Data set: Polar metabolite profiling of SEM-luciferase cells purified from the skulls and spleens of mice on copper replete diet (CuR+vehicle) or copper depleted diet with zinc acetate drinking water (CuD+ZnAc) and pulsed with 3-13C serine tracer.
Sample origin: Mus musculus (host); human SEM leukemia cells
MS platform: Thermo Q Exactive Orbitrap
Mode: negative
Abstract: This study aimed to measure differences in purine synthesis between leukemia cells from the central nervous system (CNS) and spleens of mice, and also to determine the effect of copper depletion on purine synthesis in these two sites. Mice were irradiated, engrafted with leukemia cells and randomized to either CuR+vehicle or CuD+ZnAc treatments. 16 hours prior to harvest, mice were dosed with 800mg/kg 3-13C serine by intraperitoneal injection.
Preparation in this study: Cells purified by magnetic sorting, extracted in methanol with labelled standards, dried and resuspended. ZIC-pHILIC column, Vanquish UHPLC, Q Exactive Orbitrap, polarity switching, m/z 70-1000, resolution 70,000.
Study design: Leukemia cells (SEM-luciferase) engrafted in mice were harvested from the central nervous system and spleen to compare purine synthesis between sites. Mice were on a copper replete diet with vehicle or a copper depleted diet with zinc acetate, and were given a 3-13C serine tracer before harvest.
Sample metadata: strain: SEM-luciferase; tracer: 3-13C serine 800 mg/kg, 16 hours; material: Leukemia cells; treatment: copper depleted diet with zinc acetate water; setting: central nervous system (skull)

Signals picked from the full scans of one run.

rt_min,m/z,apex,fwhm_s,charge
15.12,101.025,3.3e6,18,-
15.16,112.988,5.3e5,12,-
15.18,96.970,2.0e6,21,-
15.18,127.004,1.3e6,15,-
15.18,125.900,1.9e5,19,-
15.22,197.978,2.5e5,48,-
15.22,197.997,2.1e5,12,-
15.24,112.988,4.8e5,15,-
15.26,106.996,4.5e6,9,-
15.26,134.048,2.4e6,14,-
15.28,153.991,1.8e5,27,-
15.30,378.989,9.8e5,19,-
15.30,168.984,5.6e5,22,-
15.30,183.971,2.8e5,21,-
15.32,413.960,1.3e6,23,1
15.32,410.984,5.9e5,26,-
15.32,105.976,1.7e5,18,-
15.34,106.996,3.5e6,4,-
15.34,292.983,2.2e5,19,-
15.34,154.004,1.5e5,22,-
15.36,80.965,1.5e6,8,-
15.36,89.025,1.3e6,83,-
15.36,510.887,6.6e5,21,1
15.38,129.020,3.4e6,12,-
15.38,101.025,3.1e6,19,-
15.38,123.999,2.3e6,23,-
15.38,322.981,8.2e5,25,1
15.38,167.976,5.4e5,21,-
15.38,432.943,4.2e5,20,-
15.38,167.994,1.9e5,21,-
15.38,102.742,1.9e5,22,-
15.38,454.925,1.9e5,21,-
15.38,410.741,1.7e5,22,-
15.38,275.980,1.7e5,20,-
15.38,379.993,1.6e5,18,-
15.40,426.956,1.2e6,26,1
15.40,366.971,8.4e5,25,-
15.40,212.974,4.5e5,21,-
15.40,822.932,2.8e5,11,-
15.40,319.970,1.9e5,19,-
15.40,414.952,1.5e5,29,-
15.44,204.977,2.1e5,16,-
15.48,106.996,4.3e6,28,-
15.49,135.030,4.4e6,9,-
15.49,96.970,1.8e6,8,-
15.49,80.965,1.5e6,21,-
15.51,125.901,1.5e5,19,-
15.51,268.047,1.4e5,16,-
15.55,129.020,3.4e6,12,-
15.55,112.988,4.5e5,11,-
15.57,444.949,4.8e5,21,1
15.57,335.009,2.0e5,21,-
15.61,245.954,2.8e5,20,-
15.61,225.005,2.7e5,40,-
15.63,101.025,2.9e6,8,-
15.63,134.048,2.4e6,5,-
15.63,123.999,2.0e6,19,-
15.65,155.000,7.9e5,18,-
15.67,382.967,1.4e6,22,1
15.67,184.992,3.4e5,18,-
15.67,197.997,1.9e5,20,-
15.67,258.922,1.9e5,204,-
15.69,141.002,1.1e6,16,1
15.69,271.988,4.0e5,14,-
15.71,125.900,2.0e5,16,-
15.75,444.967,2.8e5,19,-
15.79,367.053,1.9e5,58,-
15.81,101.025,2.6e6,8,-
15.81,111.009,1.6e6,51,-
15.81,80.965,1.4e6,6,-
15.83,112.988,3.8e5,6,-
15.93,116.929,1.2e6,6,-
15.93,389.477,4.6e5,23,2
15.93,112.988,4.2e5,16,-
15.94,135.030,4.3e6,25,-
15.94,129.020,3.4e6,19,-
15.94,194.906,2.6e6,72,-
15.94,134.048,2.5e6,71,-
15.94,96.970,1.7e6,21,-
15.94,155.000,8.7e5,48,-
15.94,272.884,6.1e5,67,-
15.94,288.951,2.1e5,62,-
15.94,197.978,2.0e5,22,-
15.94,779.964,1.8e5,27,1
15.96,106.996,4.0e6,11,-
15.96,123.999,2.2e6,21,-
15.96,80.965,1.6e6,11,-
15.96,195.906,4.4e5,66,-
15.96,125.900,1.9e5,11,-
16.00,135.030,4.1e6,9,-
16.00,129.020,3.4e6,6,-
16.00,197.997,1.8e5,32,-
16.10,80.965,1.5e6,7,-
16.10,396.972,1.7e5,6,-
16.12,363.978,3.8e6,19,1
16.14,197.979,1.6e5,12,-
16.20,135.030,4.5e6,7,-
16.20,127.004,1.3e6,7,-
16.20,353.976,3.3e5,19,-
16.20,106.041,2.5e5,11,-
